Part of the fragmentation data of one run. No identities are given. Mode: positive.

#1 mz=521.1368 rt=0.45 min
151.062 -- 10
167.056 -- 45
173.044 -- 18
188.032 -- 10
188.055 -- 8
189.038 -- 100
207.051 -- 9
259.034 -- 8
320.096 -- 10
371.052 -- 9

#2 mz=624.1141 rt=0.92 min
540.006 -- 10
622.029 -- 100

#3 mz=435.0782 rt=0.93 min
121.029 -- 55
240.025 -- 100
240.087 -- 9
241.026 -- 15
241.071 -- 8
241.106 -- 16
243.050 -- 13
263.054 -- 6
327.095 -- 16
332.060 -- 7

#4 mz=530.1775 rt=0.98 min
144.082 -- 5
146.060 -- 16
188.071 -- 100
189.075 -- 14
205.098 -- 12

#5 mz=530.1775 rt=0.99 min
146.060 -- 14
188.071 -- 100
189.074 -- 16
205.098 -- 18

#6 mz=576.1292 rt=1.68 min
174.023 -- 33
192.034 -- 51
210.045 -- 41
218.013 -- 85
236.024 -- 100
254.034 -- 92
327.102 -- 45
397.070 -- 96
398.073 -- 25
415.082 -- 92

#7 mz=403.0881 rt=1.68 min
105.034 -- 19
134.059 -- 5
147.044 -- 25
148.047 -- 5
180.040 -- 7
224.030 -- 100
225.034 -- 12
295.102 -- 11

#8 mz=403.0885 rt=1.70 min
105.034 -- 34
147.045 -- 29
148.047 -- 9
196.029 -- 5
223.095 -- 7
224.030 -- 100
225.030 -- 13
225.107 -- 5
282.072 -- 5
295.101 -- 13

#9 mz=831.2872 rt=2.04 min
259.076 -- 32
265.119 -- 8
277.086 -- 32
309.083 -- 10
344.129 -- 30
479.197 -- 22
523.186 -- 17
567.177 -- 100
568.179 -- 30
569.177 -- 7

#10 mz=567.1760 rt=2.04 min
130.051 -- 8
259.076 -- 100
260.080 -- 13
265.121 -- 7
277.086 -- 67
278.090 -- 12
303.071 -- 22
344.128 -- 15
479.197 -- 7
567.170 -- 9

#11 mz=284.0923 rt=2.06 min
91.055 -- 100
124.008 -- 27
142.017 -- 35
151.048 -- 23
169.058 -- 26
185.024 -- 39
203.034 -- 32
259.076 -- 65
270.075 -- 27
277.084 -- 22

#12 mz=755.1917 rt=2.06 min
259.076 -- 100
277.086 -- 89
287.101 -- 41
321.075 -- 22
344.129 -- 45
479.196 -- 25
491.078 -- 35
523.185 -- 19
567.175 -- 96
568.179 -- 31

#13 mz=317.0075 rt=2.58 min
85.030 -- 6
149.061 -- 7
157.086 -- 7
185.058 -- 7
237.050 -- 100
238.052 -- 10
317.005 -- 16

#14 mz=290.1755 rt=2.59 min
129.068 -- 10
133.064 -- 29
147.082 -- 19
153.067 -- 21
154.078 -- 11
155.085 -- 100
165.070 -- 39
166.072 -- 9
183.081 -- 33
213.021 -- 28

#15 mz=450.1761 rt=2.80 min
133.064 -- 12
139.039 -- 20
181.067 -- 5
199.076 -- 100
200.079 -- 14
213.091 -- 8
259.097 -- 5

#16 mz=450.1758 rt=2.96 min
183.080 -- 38
184.084 -- 13
199.076 -- 100
200.077 -- 8
213.089 -- 5
226.111 -- 6
262.129 -- 6
275.077 -- 7
275.171 -- 9
373.161 -- 21

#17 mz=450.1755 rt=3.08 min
183.081 -- 100
184.084 -- 15
193.076 -- 5
213.093 -- 10
359.113 -- 28
360.118 -- 5

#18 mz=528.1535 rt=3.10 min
90.092 -- 16
159.029 -- 4
183.081 -- 59
184.085 -- 8
259.098 -- 16
263.038 -- 100
264.040 -- 16
265.034 -- 5
352.119 -- 14
435.131 -- 5

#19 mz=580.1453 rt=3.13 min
235.072 -- 38
324.158 -- 100
325.160 -- 30
393.151 -- 5

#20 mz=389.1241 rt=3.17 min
120.086 -- 6
153.069 -- 6
154.073 -- 5
181.066 -- 20
182.072 -- 5
198.068 -- 7
201.166 -- 5
213.093 -- 100
214.096 -- 28
386.259 -- 5

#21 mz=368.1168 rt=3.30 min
153.070 -- 8
181.065 -- 13
213.091 -- 100
214.095 -- 13

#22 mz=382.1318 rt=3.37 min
131.048 -- 7
153.071 -- 12
172.122 -- 5
181.063 -- 12
198.068 -- 5
213.091 -- 100
214.095 -- 13
269.195 -- 5

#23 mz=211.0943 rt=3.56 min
115.055 -- 4
141.070 -- 5
152.063 -- 100
153.070 -- 67
169.065 -- 7
170.073 -- 5
180.057 -- 19
181.066 -- 34

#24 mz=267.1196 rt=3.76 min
95.087 -- 8
123.082 -- 15
151.076 -- 100
152.079 -- 13
170.061 -- 17
171.065 -- 7
175.077 -- 13
203.106 -- 5

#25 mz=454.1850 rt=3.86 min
113.079 -- 6
149.059 -- 6
167.082 -- 11
221.156 -- 7
275.133 -- 5
276.159 -- 100
277.163 -- 23
278.151 -- 64
279.155 -- 31
280.163 -- 6

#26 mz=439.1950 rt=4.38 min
147.116 -- 4
167.089 -- 5
181.011 -- 4
199.020 -- 7
217.032 -- 8
263.162 -- 38
264.157 -- 100
265.160 -- 18
345.148 -- 5

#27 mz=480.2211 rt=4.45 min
123.043 -- 6
167.086 -- 4
302.177 -- 5
304.191 -- 100
305.192 -- 25
306.205 -- 34
307.211 -- 5
382.351 -- 8
400.365 -- 4

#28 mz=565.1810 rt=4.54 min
172.977 -- 26
232.998 -- 46
325.132 -- 22
343.144 -- 36
371.137 -- 37
389.150 -- 41
407.162 -- 22
445.136 -- 100
446.144 -- 25
463.151 -- 25

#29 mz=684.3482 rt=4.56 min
83.087 -- 8
139.149 -- 5
141.018 -- 6
159.029 -- 5
163.001 -- 11
199.022 -- 67
217.033 -- 23
355.174 -- 100
356.177 -- 12
445.138 -- 7

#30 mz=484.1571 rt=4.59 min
167.086 -- 100
168.091 -- 15
264.136 -- 21
265.142 -- 6
308.126 -- 37
309.132 -- 9

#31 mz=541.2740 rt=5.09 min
104.995 -- 3
141.021 -- 3
149.132 -- 3
175.148 -- 3
202.993 -- 10
203.180 -- 4
221.004 -- 3
285.257 -- 13
286.266 -- 6
541.277 -- 100

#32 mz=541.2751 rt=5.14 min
95.086 -- 2
162.114 -- 10
175.150 -- 3
193.012 -- 2
202.995 -- 2
221.004 -- 8
285.255 -- 4
365.266 -- 3
481.265 -- 2
541.276 -- 100

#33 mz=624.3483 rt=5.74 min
255.211 -- 8
477.990 -- 5
540.007 -- 12
622.029 -- 100

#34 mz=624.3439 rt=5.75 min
477.990 -- 5
540.007 -- 13
558.018 -- 4
622.029 -- 100

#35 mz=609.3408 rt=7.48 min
607.321 -- 5
609.340 -- 100

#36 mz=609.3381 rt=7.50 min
607.325 -- 100
609.341 -- 69

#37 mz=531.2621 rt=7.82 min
319.112 -- 7
375.174 -- 14
376.181 -- 8
531.259 -- 100

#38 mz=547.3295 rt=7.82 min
263.046 -- 10
319.110 -- 41
320.113 -- 7
375.172 -- 100
376.174 -- 34
431.236 -- 47
432.237 -- 17
487.296 -- 18
509.277 -- 33
510.281 -- 8

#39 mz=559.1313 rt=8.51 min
559.132 -- 100

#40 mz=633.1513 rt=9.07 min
373.086 -- 2
633.151 -- 100

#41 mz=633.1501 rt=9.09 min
223.066 -- 1
224.068 -- 1
283.049 -- 1
287.011 -- 1
301.059 -- 1
355.069 -- 2
356.073 -- 1
357.067 -- 3
361.025 -- 1
633.150 -- 100

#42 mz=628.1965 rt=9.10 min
223.066 -- 43
225.042 -- 16
267.000 -- 25
281.054 -- 20
285.010 -- 38
299.063 -- 47
355.072 -- 100
356.068 -- 47
359.029 -- 17
371.100 -- 20

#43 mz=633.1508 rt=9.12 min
184.890 -- 6
355.071 -- 3
633.151 -- 100

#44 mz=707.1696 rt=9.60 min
223.064 -- 1
281.050 -- 1
285.010 -- 1
299.059 -- 2
343.018 -- 1
355.071 -- 2
356.072 -- 2
357.071 -- 1
361.031 -- 1
707.168 -- 100

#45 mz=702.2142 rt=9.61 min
223.062 -- 28
225.044 -- 21
281.050 -- 20
299.065 -- 39
355.070 -- 100
356.072 -- 57
359.029 -- 29
371.103 -- 16
429.086 -- 25
644.006 -- 14

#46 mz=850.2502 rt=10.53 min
223.064 -- 20
285.012 -- 14
299.062 -- 32
355.071 -- 100
356.070 -- 28
357.069 -- 22
359.028 -- 25
371.100 -- 35
372.102 -- 15
429.089 -- 21

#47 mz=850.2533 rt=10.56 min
223.065 -- 21
281.051 -- 18
285.010 -- 14
299.063 -- 26
355.071 -- 100
356.071 -- 28
357.070 -- 16
359.030 -- 30
371.102 -- 33
429.091 -- 15

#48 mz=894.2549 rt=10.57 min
221.085 -- 15
223.062 -- 22
299.061 -- 25
355.071 -- 100
356.072 -- 42
357.069 -- 28
359.032 -- 31
360.030 -- 15
371.102 -- 21
429.088 -- 34

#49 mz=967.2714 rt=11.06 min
223.063 -- 37
299.063 -- 26
341.017 -- 20
355.069 -- 100
356.071 -- 33
359.031 -- 38
371.101 -- 33
372.101 -- 19
429.087 -- 74
430.088 -- 26

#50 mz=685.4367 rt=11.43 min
685.436 -- 100

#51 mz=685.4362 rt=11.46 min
685.436 -- 100

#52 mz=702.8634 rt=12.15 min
90.977 -- 7
158.965 -- 30
226.952 -- 100
294.937 -- 4
362.925 -- 12
430.909 -- 8

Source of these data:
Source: Homo sapiens
Instrument: maXis
Treatment: after probiotic supplement
Material: urine
Method: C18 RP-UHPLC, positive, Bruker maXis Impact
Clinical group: pregnant
Dataset: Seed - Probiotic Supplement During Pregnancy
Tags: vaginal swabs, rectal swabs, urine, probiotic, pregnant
